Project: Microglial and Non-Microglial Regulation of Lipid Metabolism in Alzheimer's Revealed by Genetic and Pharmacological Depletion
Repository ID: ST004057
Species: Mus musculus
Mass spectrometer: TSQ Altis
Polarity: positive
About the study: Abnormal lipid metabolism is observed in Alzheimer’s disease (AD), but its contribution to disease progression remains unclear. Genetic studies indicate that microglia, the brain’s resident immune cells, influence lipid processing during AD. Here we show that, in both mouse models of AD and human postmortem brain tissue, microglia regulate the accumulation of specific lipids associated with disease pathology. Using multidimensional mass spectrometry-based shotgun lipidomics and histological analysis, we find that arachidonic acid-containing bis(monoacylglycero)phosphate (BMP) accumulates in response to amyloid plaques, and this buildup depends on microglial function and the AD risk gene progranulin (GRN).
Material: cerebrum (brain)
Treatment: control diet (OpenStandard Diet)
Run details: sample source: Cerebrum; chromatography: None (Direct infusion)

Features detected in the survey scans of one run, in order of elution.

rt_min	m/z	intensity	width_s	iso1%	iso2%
6.47	962.3	2.1e5	7	-	-
6.47	992.1	1.7e5	10	-	-
6.48	923.4	2.9e5	12	-	-
6.48	779.1	2.7e5	6	-	-
6.48	621.0	2.3e5	14	-	-
6.48	981.2	2.3e5	10	-	-
6.48	925.4	2.2e5	9	-	-
6.48	621.8	1.8e5	14	-	-
6.49	879.0	2.3e5	13	-	-
6.49	951.9	2.1e5	22	-	-
6.49	690.8	2.1e5	9	-	-
6.49	916.3	2.0e5	8	-	-
6.49	988.7	1.9e5	10	-	-
6.49	920.5	1.6e5	9	-	-
6.49	932.2	1.6e5	6	-	-
6.51	710.3	3.8e5	5	-	-
6.51	677.2	3.4e5	12	-	-
6.51	923.9	3.1e5	5	-	-
6.51	927.7	2.7e5	7	81	-
6.51	926.7	2.7e5	30	-	-
6.51	955.4	2.0e5	22	-	-
6.51	706.1	2.0e5	5	-	-
6.52	688.5	3.2e5	6	-	-
6.52	649.1	2.7e5	10	-	-
6.52	903.2	2.4e5	8	-	-
6.52	641.8	2.4e5	14	-	-
6.52	918.8	2.4e5	24	-	-
6.52	973.3	1.9e5	6	-	-
6.53	619.7	3.7e5	9	-	-
6.53	623.0	2.7e5	5	-	-
6.53	944.3	2.5e5	5	-	-
6.53	987.9	2.5e5	36	-	-
6.53	922.3	2.3e5	19	-	-
6.53	990.5	2.1e5	7	62	-
6.53	948.2	2.0e5	9	-	-
6.53	927.0	2.0e5	16	-	-
6.53	949.9	1.8e5	10	-	-
6.55	956.7	2.1e5	51	-	-
6.55	997.2	2.1e5	6	-	-
6.56	639.2	2.7e5	11	-	-
6.56	980.2	1.8e5	16	-	-
6.57	983.8	3.1e5	10	-	-
6.57	685.0	2.8e5	8	-	-
6.57	921.7	2.8e5	345	-	-
6.57	609.6	2.6e5	10	-	-
6.57	878.3	2.3e5	7	-	-
6.57	938.4	2.3e5	18	-	-
6.57	676.0	2.0e5	16	-	-
6.57	608.3	1.7e5	22	-	-
6.59	986.6	2.0e5	17	-	-
6.59	950.8	2.0e5	17	-	-
6.59	994.0	1.9e5	6	-	-
6.60	908.2	2.3e5	10	-	-
6.60	918.3	1.1e5	3	-	-
6.61	876.3	2.0e5	7	-	-
6.63	889.9	4.0e5	20	-	-
6.63	938.0	2.7e5	11	-	-
6.63	691.7	2.7e5	6	-	-
6.63	964.7	2.4e5	42	-	-
6.63	994.5	1.8e5	15	-	-
6.64	650.4	2.4e5	25	-	-
6.64	985.8	2.4e5	29	-	-
6.64	996.2	1.9e5	6	-	-
6.65	685.6	5.0e5	33	-	-
6.65	711.7	3.2e5	12	-	-
6.65	721.8	3.1e5	7	-	-
6.65	708.8	2.7e5	6	-	-
6.65	665.1	2.3e5	10	-	-
6.65	940.5	2.0e5	3	-	-
6.65	971.2	2.0e5	7	-	-
6.65	877.0	1.5e5	9	-	-
6.67	878.6	2.7e5	8	-	-
6.67	610.1	2.1e5	11	-	-
6.67	651.1	2.0e5	11	-	-
6.67	970.4	1.9e5	13	-	-
6.67	652.1	1.5e5	8	-	-
6.68	899.0	3.0e5	8	-	-
6.68	931.3	2.2e5	6	-	-
6.68	666.9	2.0e5	12	-	-
6.68	984.6	2.0e5	14	-	-
6.68	874.2	1.8e5	14	-	-
6.69	941.9	4.6e5	35	-	-
6.69	983.1	2.1e5	30	-	-
6.69	726.9	2.0e5	10	-	-
6.69	993.0	1.7e5	6	-	-
6.71	674.7	3.9e5	14	-	-
6.71	958.9	2.2e5	9	-	-
6.72	636.9	2.4e5	6	-	-
6.72	989.0	2.1e5	14	-	-
6.72	972.5	1.9e5	17	-	-
6.72	994.9	1.8e5	14	-	-
6.72	636.1	1.4e5	6	-	-
6.73	996.5	1.8e5	15	-	-
6.75	613.0	2.6e5	14	-	-
6.75	704.1	2.1e5	14	-	-
6.75	607.1	2.0e5	8	-	-
6.75	607.8	1.7e5	5	-	-
6.76	641.0	2.9e5	14	-	-
6.76	904.9	2.3e5	6	-	-
6.79	674.0	2.9e5	14	-	-
